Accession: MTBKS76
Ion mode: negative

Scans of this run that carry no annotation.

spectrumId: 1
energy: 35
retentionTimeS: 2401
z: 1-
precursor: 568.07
ms2:
  206.97: 0.15
  304.11: 0.10
  323.03: 0.02
  347.83: 1.00
  348.83: 0.02
  432.87: 0.04
  499.90: 0.02
  500.92: 0.10
  510.92: 0.04
  521.43: 0.09
  522.73: 0.04
  523.38: 0.03

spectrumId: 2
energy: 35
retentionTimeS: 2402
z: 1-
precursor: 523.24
ms2:
  335.03: 0.02
  412.24: 0.02
  454.59: 0.02
  455.85: 0.04
  464.85: 0.40
  466.82: 0.34
  476.06: 0.04
  477.11: 1.00
  477.98: 0.14
  479.03: 0.02
  479.76: 0.10

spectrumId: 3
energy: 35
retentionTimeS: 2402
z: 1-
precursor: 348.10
ms2:
  206.98: 1.00
  207.97: 0.11
  290.85: 0.26
  291.91: 0.02
  304.05: 0.99
  305.02: 0.19

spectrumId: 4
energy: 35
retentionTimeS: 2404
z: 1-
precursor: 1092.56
ms2:
  1046.23: 1.00

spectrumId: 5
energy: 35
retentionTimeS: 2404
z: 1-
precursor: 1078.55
ms2:
  917.48: 0.03
  1030.34: 0.04
  1032.23: 1.00

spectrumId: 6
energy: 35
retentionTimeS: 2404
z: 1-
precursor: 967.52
ms2:
  919.31: 0.02
  921.33: 1.00

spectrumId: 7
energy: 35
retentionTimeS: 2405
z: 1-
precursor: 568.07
ms2:
  207.09: 0.20
  208.17: 0.02
  304.04: 0.12
  347.84: 1.00
  348.59: 0.03
  499.74: 0.02
  501.04: 0.06
  521.76: 0.08
  523.00: 0.06

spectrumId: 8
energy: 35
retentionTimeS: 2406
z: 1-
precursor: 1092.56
ms2:
  1046.24: 1.00

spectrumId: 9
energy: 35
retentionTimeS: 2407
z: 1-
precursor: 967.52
ms2:
  921.27: 1.00

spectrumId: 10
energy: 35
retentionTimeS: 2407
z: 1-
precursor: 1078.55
ms2:
  1030.32: 0.03
  1032.27: 1.00

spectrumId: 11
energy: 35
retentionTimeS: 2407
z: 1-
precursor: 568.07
ms2:
  206.97: 0.12
  304.04: 0.15
  347.87: 1.00
  348.84: 0.04
  500.95: 0.12
  510.95: 0.05
  520.09: 0.03
  520.79: 0.05
  521.73: 0.09
  523.09: 0.16
  524.66: 0.05
  544.85: 0.03
  549.88: 0.02
  551.00: 0.03

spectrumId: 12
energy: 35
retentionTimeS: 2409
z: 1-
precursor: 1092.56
ms2:
  1046.20: 1.00

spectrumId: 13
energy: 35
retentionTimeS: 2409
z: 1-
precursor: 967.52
ms2:
  921.38: 1.00

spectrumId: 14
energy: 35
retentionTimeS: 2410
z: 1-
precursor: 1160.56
ms2:
  1114.16: 1.00

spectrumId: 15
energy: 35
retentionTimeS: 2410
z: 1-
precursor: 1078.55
ms2:
  1030.33: 0.02
  1031.61: 0.06
  1032.39: 1.00

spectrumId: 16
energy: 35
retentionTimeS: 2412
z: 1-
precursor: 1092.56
ms2:
  1046.22: 1.00

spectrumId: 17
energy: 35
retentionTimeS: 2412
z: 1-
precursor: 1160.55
ms2:
  1046.28: 0.02
  1114.11: 1.00

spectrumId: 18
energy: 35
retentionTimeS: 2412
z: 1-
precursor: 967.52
ms2:
  919.38: 0.04
  920.21: 0.02
  921.29: 1.00

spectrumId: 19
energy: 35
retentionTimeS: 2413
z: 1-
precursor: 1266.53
ms2:
  884.37: 0.12
  914.38: 0.08
  1005.75: 0.04
  1046.27: 1.00
  1047.26: 0.16
  1105.82: 0.37
  1106.89: 0.06

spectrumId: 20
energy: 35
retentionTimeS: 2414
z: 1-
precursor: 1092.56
ms2:
  1046.24: 1.00

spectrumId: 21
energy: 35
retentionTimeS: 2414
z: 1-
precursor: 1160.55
ms2:
  1046.18: 0.04
  1114.24: 1.00

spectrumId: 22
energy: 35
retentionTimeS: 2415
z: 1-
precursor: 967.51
ms2:
  350.34: 0.02
  532.33: 0.02
  831.95: 0.03
  869.19: 0.03
  918.74: 0.03
  919.66: 0.04
  920.78: 0.14
  921.43: 1.00
  932.80: 0.03

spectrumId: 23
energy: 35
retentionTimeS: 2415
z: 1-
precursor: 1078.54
ms2:
  1030.13: 0.02
  1032.32: 1.00

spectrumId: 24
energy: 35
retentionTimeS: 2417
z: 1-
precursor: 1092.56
ms2:
  1046.27: 1.00

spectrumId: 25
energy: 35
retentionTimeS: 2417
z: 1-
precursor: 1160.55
ms2:
  1046.41: 0.03
  1114.13: 1.00

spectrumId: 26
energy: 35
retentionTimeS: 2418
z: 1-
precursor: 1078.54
ms2:
  1032.26: 1.00

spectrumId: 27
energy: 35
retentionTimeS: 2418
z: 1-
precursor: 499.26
ms2:
  416.12: 0.02
  442.80: 0.03
  453.19: 1.00
  454.13: 0.03

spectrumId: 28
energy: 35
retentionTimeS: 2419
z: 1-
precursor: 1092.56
ms2:
  1046.26: 1.00

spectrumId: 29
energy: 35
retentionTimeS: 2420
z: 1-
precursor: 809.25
ms2:
  284.08: 0.04
  285.08: 0.03
  575.08: 0.05
  593.12: 0.03
  707.08: 1.00
  708.19: 0.35
  725.10: 0.10
  726.11: 0.03

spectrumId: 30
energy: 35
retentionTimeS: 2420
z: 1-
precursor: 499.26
ms2:
  453.14: 1.00

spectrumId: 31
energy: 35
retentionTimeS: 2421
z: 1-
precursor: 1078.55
ms2:
  1030.52: 0.03
  1032.27: 1.00

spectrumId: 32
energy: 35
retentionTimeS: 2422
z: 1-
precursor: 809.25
ms2:
  284.06: 0.03
  285.14: 0.03
  575.01: 0.04
  593.07: 0.03
  707.09: 1.00
  708.06: 0.27
  725.07: 0.07
  726.24: 0.03

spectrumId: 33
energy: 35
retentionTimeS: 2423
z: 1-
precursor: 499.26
ms2:
  453.18: 1.00

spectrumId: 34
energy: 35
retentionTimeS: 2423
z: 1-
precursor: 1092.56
ms2:
  1046.34: 1.00

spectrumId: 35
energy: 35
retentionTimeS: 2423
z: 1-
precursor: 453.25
ms2:
  143.05: 0.10
  179.12: 0.10
  273.24: 0.39
  291.16: 1.00
  292.22: 0.33
  293.23: 0.32
  304.02: 0.15
  310.94: 0.16
  316.68: 0.13
  333.16: 0.14
  384.96: 0.22
  407.20: 0.45
  435.27: 0.32
  438.12: 0.15

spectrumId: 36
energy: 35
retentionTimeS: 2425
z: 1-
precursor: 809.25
ms2:
  284.08: 0.04
  284.98: 0.04
  575.08: 0.06
  707.03: 1.00
  708.06: 0.29
  725.10: 0.08
  726.26: 0.03

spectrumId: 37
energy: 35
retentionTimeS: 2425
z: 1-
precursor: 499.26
ms2:
  453.18: 1.00
  454.08: 0.03

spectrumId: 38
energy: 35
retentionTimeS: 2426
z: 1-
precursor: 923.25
ms2:
  759.30: 1.00
  760.36: 0.30
  761.36: 0.16
  809.17: 0.51
  830.78: 0.16
  843.51: 0.08
  857.70: 0.12
  875.20: 0.28
  876.43: 0.38
  877.15: 0.21
  883.61: 0.16
  884.85: 0.09
  899.89: 0.10
  903.26: 0.10

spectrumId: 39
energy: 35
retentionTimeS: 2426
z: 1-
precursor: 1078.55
ms2:
  1030.49: 0.03
  1031.61: 0.07
  1032.29: 1.00

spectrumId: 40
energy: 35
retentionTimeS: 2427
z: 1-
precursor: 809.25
ms2:
  284.04: 0.03
  285.06: 0.04
  575.16: 0.05
  707.09: 1.00
  708.18: 0.34
  725.04: 0.08
  726.12: 0.02

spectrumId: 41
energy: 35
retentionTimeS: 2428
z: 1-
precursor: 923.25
ms2:
  313.32: 0.03
  436.35: 0.03
  597.44: 0.04
  598.32: 0.03
  741.57: 0.02
  759.29: 1.00
  760.38: 0.40
  761.49: 0.07
  809.15: 0.27
  855.50: 0.02
  874.92: 0.07
  875.80: 0.09
  876.95: 0.08
  889.41: 0.04

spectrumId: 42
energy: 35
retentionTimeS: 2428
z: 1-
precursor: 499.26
ms2:
  453.18: 1.00
  454.27: 0.03

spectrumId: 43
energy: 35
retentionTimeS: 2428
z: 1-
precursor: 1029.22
ms2:
  711.17: 0.03
  809.10: 1.00
  838.86: 0.02
  843.68: 0.04
  865.89: 0.07
  879.38: 0.03
  891.41: 0.02
  909.83: 0.03
  981.29: 0.18
  982.42: 0.09
  983.34: 0.04
  991.76: 0.03
  996.10: 0.03
  1007.90: 0.05

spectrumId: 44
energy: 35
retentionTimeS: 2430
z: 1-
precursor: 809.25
ms2:
  284.05: 0.03
  285.13: 0.03
  575.04: 0.06
  593.07: 0.02
  707.08: 1.00
  708.18: 0.32
  725.11: 0.08
  726.10: 0.03

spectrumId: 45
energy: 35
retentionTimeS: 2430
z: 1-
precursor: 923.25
ms2:
  597.35: 0.06
  598.48: 0.02
  759.29: 1.00
  760.22: 0.41
  761.35: 0.08
  762.37: 0.05
  809.09: 0.13
  810.37: 0.02
  875.27: 0.04
  876.32: 0.08
  877.11: 0.03

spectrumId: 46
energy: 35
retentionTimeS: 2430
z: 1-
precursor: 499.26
ms2:
  453.12: 1.00
  454.03: 0.04

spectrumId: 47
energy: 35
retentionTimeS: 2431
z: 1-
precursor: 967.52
ms2:
  432.99: 0.03
  661.28: 0.03
  741.05: 0.03
  806.24: 0.03
  830.44: 0.04
  851.99: 0.03
  879.41: 0.03
  887.99: 0.06
  919.50: 0.18
  920.67: 0.13
  921.35: 1.00
  928.91: 0.05
  929.58: 0.04
  947.27: 0.03

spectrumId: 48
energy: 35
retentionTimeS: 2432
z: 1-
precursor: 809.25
ms2:
  285.09: 0.03
  574.99: 0.04
  593.32: 0.02
  707.08: 1.00
  708.04: 0.34
  725.09: 0.09

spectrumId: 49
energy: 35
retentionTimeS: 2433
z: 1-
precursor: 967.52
ms2:
  741.13: 0.03
  754.72: 0.02
  803.84: 0.07
  830.75: 0.02
  879.72: 0.03
  884.03: 0.02
  899.46: 0.02
  905.60: 0.04
  909.36: 0.04
  920.75: 0.26
  921.39: 1.00
  923.25: 0.04
  924.18: 0.04
  944.57: 0.03

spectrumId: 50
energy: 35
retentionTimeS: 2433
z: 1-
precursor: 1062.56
ms2:
  1016.26: 1.00

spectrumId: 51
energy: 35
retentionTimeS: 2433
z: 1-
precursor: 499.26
ms2:
  453.15: 1.00
  454.27: 0.03

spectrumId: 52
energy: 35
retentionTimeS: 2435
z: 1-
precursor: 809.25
ms2:
  283.91: 0.04
  285.04: 0.04
  575.14: 0.04
  593.20: 0.02
  707.12: 1.00
  708.17: 0.30
  725.03: 0.09

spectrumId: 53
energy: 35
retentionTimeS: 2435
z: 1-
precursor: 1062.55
ms2:
  1016.27: 1.00

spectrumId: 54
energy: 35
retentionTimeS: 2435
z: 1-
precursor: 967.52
ms2:
  405.41: 0.03
  657.36: 0.03
  787.17: 0.04
  803.48: 0.04
  830.54: 0.03
  899.14: 0.06
  921.28: 1.00
  922.31: 0.03
  924.42: 0.05
  929.39: 0.04
  937.30: 0.04
  946.08: 0.03
  947.93: 0.06
  949.25: 0.04

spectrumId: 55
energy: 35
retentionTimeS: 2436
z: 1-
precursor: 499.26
ms2:
  453.17: 1.00
  454.12: 0.04

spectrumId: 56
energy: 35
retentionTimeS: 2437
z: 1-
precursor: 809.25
ms2:
  283.92: 0.03
  285.07: 0.04
  575.00: 0.04
  593.15: 0.02
  707.03: 1.00
  708.01: 0.30
  725.16: 0.08
  726.29: 0.03

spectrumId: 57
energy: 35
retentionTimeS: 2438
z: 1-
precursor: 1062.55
ms2:
  1016.24: 1.00

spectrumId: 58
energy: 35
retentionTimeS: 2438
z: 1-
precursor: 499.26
ms2:
  416.01: 0.03
  442.72: 0.03
  453.07: 1.00
  454.05: 0.06

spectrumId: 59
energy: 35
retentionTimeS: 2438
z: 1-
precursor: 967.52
ms2:
  617.30: 0.02
  742.33: 0.03
  803.70: 0.06
  806.03: 0.04
  831.89: 0.02
  863.75: 0.02
  882.49: 0.04
  899.49: 0.03
  902.19: 0.03
  909.14: 0.02
  919.94: 0.10
  921.25: 1.00
  948.32: 0.05
  949.91: 0.04

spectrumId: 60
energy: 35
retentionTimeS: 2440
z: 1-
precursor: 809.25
ms2:
  284.00: 0.03
  285.10: 0.04
  575.04: 0.05
  593.20: 0.02
  707.05: 1.00
  708.16: 0.36
  725.13: 0.10
  726.10: 0.02
